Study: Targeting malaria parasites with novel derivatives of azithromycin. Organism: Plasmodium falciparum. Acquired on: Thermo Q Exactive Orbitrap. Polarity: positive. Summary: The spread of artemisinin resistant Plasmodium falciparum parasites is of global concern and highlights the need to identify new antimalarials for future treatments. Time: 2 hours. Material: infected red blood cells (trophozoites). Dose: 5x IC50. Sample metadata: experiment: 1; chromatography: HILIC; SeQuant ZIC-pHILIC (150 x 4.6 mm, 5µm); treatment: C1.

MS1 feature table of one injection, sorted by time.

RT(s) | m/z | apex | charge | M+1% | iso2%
535 | 464.836 | 5.1e4 | - | - | -
535 | 185.042 | 4.4e4 | - | - | -
535 | 1137.240 | 3.6e4 | - | - | -
536 | 811.801 | 1.1e5 | - | - | -
536 | 895.784 | 8.1e4 | - | - | -
536 | 696.821 | 4.5e4 | - | - | -
536 | 581.837 | 3.9e4 | - | - | -
536 | 1273.702 | 3.6e4 | - | - | -
537 | 327.008 | 4.5e4 | - | - | -
537 | 1158.720 | 4.3e4 | - | - | -
537 | 302.565 | 3.9e4 | - | - | -
537 | 1060.081 | 3.5e4 | - | - | -
537 | 843.799 | 3.5e4 | - | - | -
538 | 112.087 | 1.0e5 | - | - | -
538 | 130.966 | 4.6e4 | - | - | -
538 | 927.285 | 4.5e4 | - | - | -
538 | 177.091 | 3.8e4 | - | - | -
539 | 957.785 | 9.5e4 | - | - | -
539 | 1021.756 | 7.8e4 | - | - | -
539 | 501.267 | 6.4e4 | - | - | -
539 | 466.844 | 5.1e4 | - | - | -
539 | 159.149 | 5.1e4 | - | - | -
539 | 885.293 | 5.0e4 | - | - | -
539 | 367.281 | 4.7e4 | - | - | -
539 | 592.833 | 3.8e4 | - | - | -
539 | 163.075 | 2.8e4 | - | - | -
540 | 256.059 | 6.7e4 | - | - | -
540 | 340.294 | 4.4e4 | - | - | -
540 | 1032.750 | 4.2e4 | - | - | -
540 | 928.756 | 3.6e4 | - | - | -
540 | 435.856 | 3.5e4 | - | - | -
541 | 727.819 | 1.0e5 | - | - | -
541 | 506.873 | 6.1e4 | - | - | -
541 | 393.311 | 4.1e4 | - | - | -
541 | 251.164 | 3.9e4 | - | - | -
541 | 217.068 | 3.6e4 | - | - | -
542 | 340.204 | 4.6e4 | - | - | -
542 | 453.258 | 4.0e4 | - | - | -
542 | 250.188 | 3.5e4 | - | - | -
542 | 1095.744 | 3.1e4 | - | - | -
